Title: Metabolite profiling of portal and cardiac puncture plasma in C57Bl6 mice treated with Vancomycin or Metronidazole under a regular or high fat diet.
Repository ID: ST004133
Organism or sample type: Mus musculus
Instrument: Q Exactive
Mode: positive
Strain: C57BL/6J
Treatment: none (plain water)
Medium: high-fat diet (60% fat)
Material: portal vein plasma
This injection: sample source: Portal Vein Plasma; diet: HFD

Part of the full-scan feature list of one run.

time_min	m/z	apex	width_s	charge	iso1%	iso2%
0.34	140.999	1.9e6	2	1	5	-
0.35	169.169	2.6e6	2	1	9	-
0.35	199.216	1.8e6	2	1	11	5
0.35	100.111	1.8e6	1	1	7	-
0.35	242.257	1.3e6	2	1	14	-
0.35	186.195	4.7e5	2	1	7	-
0.35	188.211	4.5e5	1	-	-	-
0.35	212.211	4.0e5	2	-	-	-
0.35	168.157	3.1e5	2	-	-	-
0.35	114.066	2.7e5	1	-	-	-
0.35	279.157	2.5e5	1	1	8	-
0.35	162.111	2.4e5	2	-	-	-
0.35	72.080	2.2e5	1	-	-	-
0.35	118.085	2.0e5	2	-	-	-
0.35	75.099	1.5e6	1	-	-	-
0.35	111.091	1.4e6	1	1	7	-
0.35	171.185	1.4e6	2	1	8	-
0.35	240.242	1.0e6	2	1	18	-
0.35	117.138	9.0e5	1	1	6	-
0.35	184.985	7.9e5	65	1	7	-
0.35	141.138	7.0e5	2	1	8	-
0.35	116.106	4.9e5	2	-	-	-
0.35	88.075	4.9e5	3	1	4	-
0.35	184.180	4.7e5	2	1	9	-
0.35	212.073	4.5e5	2	1	11	41
0.35	118.122	4.3e5	2	-	-	-
0.35	159.148	3.9e5	2	-	-	-
0.35	182.984	3.8e5	2	-	-	-
0.35	216.242	3.2e5	2	-	-	-
0.35	141.958	3.1e5	1	-	-	-
0.35	113.107	2.9e5	2	-	-	-
0.35	130.158	2.9e5	2	-	-	-
0.35	156.149	2.7e5	2	-	-	-
0.35	87.091	2.6e5	1	-	-	-
0.35	328.230	2.4e5	2	-	-	-
0.35	160.180	2.1e5	2	-	-	-
0.35	136.061	2.1e5	4	-	-	-
0.36	171.148	7.4e5	6	-	-	-
0.36	168.037	2.2e5	1	-	-	-
0.36	284.205	5.7e5	4	1	14	-
0.36	118.064	4.3e5	5	1	15	-
0.37	240.179	1.2e6	7	1	10	-
0.37	196.153	7.0e5	15	1	9	-
0.37	114.091	2.9e5	4	-	-	-
0.38	135.101	5.3e5	34	-	-	-
0.40	100.075	2.9e5	4	-	-	-
0.41	144.981	1.5e6	1	1	5	65
0.41	163.132	1.3e6	5	1	9	-
0.41	131.533	9.3e5	1	-	-	-
0.41	111.020	7.1e5	1	-	-	-
0.41	296.043	5.1e5	11	1	5	-
0.41	132.530	3.0e5	1	-	-	-
0.41	112.017	2.6e5	1	-	-	-
0.42	100.075	3.1e5	1	-	-	-
0.44	100.075	3.1e5	2	-	-	-
0.45	163.132	1.2e6	9	-	-	-
0.45	186.980	2.9e5	65	-	-	-
0.47	86.096	4.3e5	19	-	-	-
0.50	74.096	2.7e6	2	-	-	-
0.52	100.075	2.9e5	2	-	-	-
0.52	114.091	2.5e5	4	-	-	-
0.55	171.148	6.2e5	5	-	-	-
0.56	140.106	2.0e5	17	-	-	-
0.57	171.148	6.1e5	3	-	-	-
0.60	74.096	1.6e6	7	-	-	-
0.62	114.091	2.6e5	8	-	-	-
0.66	102.127	2.5e5	7	-	-	-
0.67	100.075	2.7e5	8	-	-	-
0.67	140.106	2.0e5	4	-	-	-
0.69	130.060	4.1e5	17	-	-	-
0.70	131.533	8.1e5	1	-	-	-
0.70	111.020	6.7e5	1	-	-	-
0.70	132.530	3.7e5	1	-	-	-
0.71	74.096	1.2e6	3	-	-	-
0.72	171.148	6.5e5	1	-	-	-
0.72	114.091	2.7e5	2	-	-	-
0.75	131.533	7.9e5	1	-	-	-
0.75	111.020	7.1e5	1	-	-	-
0.75	132.530	3.2e5	1	-	-	-
0.75	112.017	2.7e5	1	-	-	-
0.75	171.148	7.1e5	4	-	-	-
0.81	144.981	7.3e5	4	1	6	-
0.81	130.060	4.7e5	8	-	-	-
0.81	100.075	2.5e5	1	1	8	-
0.81	114.091	2.6e5	5	-	-	-
0.82	163.132	1.0e6	3	-	-	-
0.82	171.148	6.3e5	3	-	-	-
0.83	100.075	2.6e5	3	-	-	-
0.87	171.148	6.3e5	1	-	-	-
0.87	100.075	2.3e5	2	-	-	-
0.88	114.091	2.6e5	4	-	-	-
0.88	86.096	2.3e5	19	-	-	-
0.89	173.077	3.8e5	22	-	-	-
0.90	100.075	2.2e5	2	-	-	-
0.92	135.101	3.8e5	3	-	-	-
0.92	173.077	3.8e5	4	-	-	-
0.92	111.020	2.8e5	2	-	-	-
0.92	226.011	2.5e5	63	-	-	-
0.94	163.132	9.6e5	20	-	-	-
0.94	223.987	4.8e5	57	-	-	-
0.96	114.091	2.6e5	13	-	-	-
0.96	100.075	2.5e5	30	-	-	-
0.96	144.981	4.0e5	3	-	-	-
0.96	146.979	2.5e5	6	-	-	-
0.98	194.065	2.8e5	6	1	7	-
0.98	177.038	3.6e5	6	1	8	-
1.01	131.533	7.4e5	1	-	-	-
1.01	111.020	5.8e5	1	-	-	-
1.01	132.530	3.3e5	1	-	-	-
1.01	112.017	2.8e5	1	-	-	-
1.02	223.073	3.4e5	5	1	8	5
1.03	154.049	3.3e5	7	1	8	-
1.04	134.059	1.7e6	7	-	-	-
1.06	250.036	5.3e5	7	1	10	5
1.07	250.986	1.3e6	17	-	-	-
1.09	83.060	2.1e5	43	-	-	-
1.10	369.349	1.2e6	6	1	28	5
1.10	151.096	1.9e6	58	-	-	-
1.11	168.122	4.0e5	56	-	-	-
1.15	135.101	3.6e5	26	-	-	-
1.15	114.091	2.4e5	4	-	-	-
1.17	171.148	6.9e5	20	-	-	-
1.18	241.002	8.8e5	6	-	-	-
1.18	144.981	4.3e5	8	1	5	66
1.22	163.132	9.2e5	28	-	-	-
1.23	114.091	2.5e5	3	-	-	-
1.25	195.122	2.6e6	74	1	9	-
1.26	171.148	6.1e5	13	-	-	-
1.26	256.174	3.9e5	75	-	-	-
1.26	239.147	9.5e5	76	1	11	-
1.28	114.091	2.4e5	3	-	-	-
1.30	296.043	4.3e5	5	1	5	-
1.30	173.077	2.5e5	9	1	8	-
1.32	130.060	5.6e5	32	-	-	-
1.32	85.039	2.5e5	57	-	-	-
1.34	217.103	3.3e5	7	1	10	-
1.35	114.091	2.4e5	4	-	-	-
1.36	140.106	2.4e5	44	-	-	-
1.39	409.837	2.5e5	7	-	-	-
1.39	504.792	2.4e5	7	-	-	-
1.39	310.887	8.7e5	6	-	-	-
1.39	312.885	8.1e5	7	-	-	-
1.39	114.986	7.4e5	6	-	-	-
1.39	116.984	7.3e5	7	-	-	-
1.39	508.788	4.6e5	7	-	-	-
1.39	314.883	2.5e5	7	-	-	-
1.40	188.957	3.3e5	2	1	5	88
1.40	308.889	2.9e5	6	-	-	-
1.40	510.786	2.1e5	7	-	-	-
1.40	506.790	4.4e5	7	-	-	-
1.42	131.533	3.0e5	1	-	-	-
1.43	171.148	4.4e5	2	-	-	-
1.48	76.733	2.0e5	1	-	-	-
1.50	269.224	8.1e5	4	1	22	2
1.50	715.615	1.7e6	7	1	28	6
1.50	161.131	3.2e5	7	-	-	-
1.52	367.333	4.2e5	7	1	33	53
1.52	76.733	3.5e5	6	-	-	-
1.52	135.116	2.8e5	7	-	-	-
1.52	243.209	2.5e5	7	1	19	-
1.52	147.116	2.4e5	7	1	15	-
1.52	662.566	2.1e5	5	1	66	17
1.52	76.732	2.0e5	5	-	-	-
1.52	121.100	1.9e5	6	-	-	-
1.52	532.436	1.0e6	5	1	35	5
1.52	610.179	4.4e5	4	1	54	35
1.52	684.197	2.2e5	4	1	60	44
1.52	688.597	2.0e5	7	-	-	-
1.53	776.224	6.0e5	3	1	72	52
1.53	515.410	3.7e5	5	1	22	-
1.54	702.206	8.9e5	3	1	66	47
1.54	536.162	8.8e5	3	1	49	26
1.54	636.551	7.1e5	5	1	47	-
1.54	634.535	4.6e5	5	1	41	-
1.54	660.551	3.7e5	4	1	41	-
1.54	708.505	2.4e5	4	1	62	-
1.54	339.287	2.3e5	4	-	-	-
1.54	621.305	1.0e6	4	1	40	8
1.54	219.173	9.0e5	5	1	20	-
1.54	658.536	4.4e5	5	1	45	-
1.54	638.566	4.1e5	5	1	47	14
1.54	610.535	3.5e5	4	1	42	-
1.55	680.474	1.8e6	5	1	43	12
1.55	638.332	1.4e6	4	1	34	8
1.55	666.613	9.4e5	7	1	49	15
1.55	682.357	3.0e5	4	1	42	-
1.55	612.551	2.5e5	4	1	35	-
1.55	175.147	2.5e5	7	-	-	-
1.55	628.189	1.2e6	3	1	52	38
1.57	688.493	3.5e5	4	1	49	-
1.57	516.424	2.3e5	4	-	-	-
1.57	637.300	1.6e6	5	1	38	9
1.57	391.281	1.6e6	3	1	23	4
1.57	371.098	1.4e6	4	1	30	16
1.57	554.172	9.8e5	3	1	48	30
1.57	223.062	6.9e5	5	-	-	-
1.58	531.271	2.0e6	3	1	35	8
1.58	660.463	5.5e5	4	1	36	10
1.58	419.314	3.7e5	6	1	25	-
1.58	423.344	2.7e5	5	1	41	-
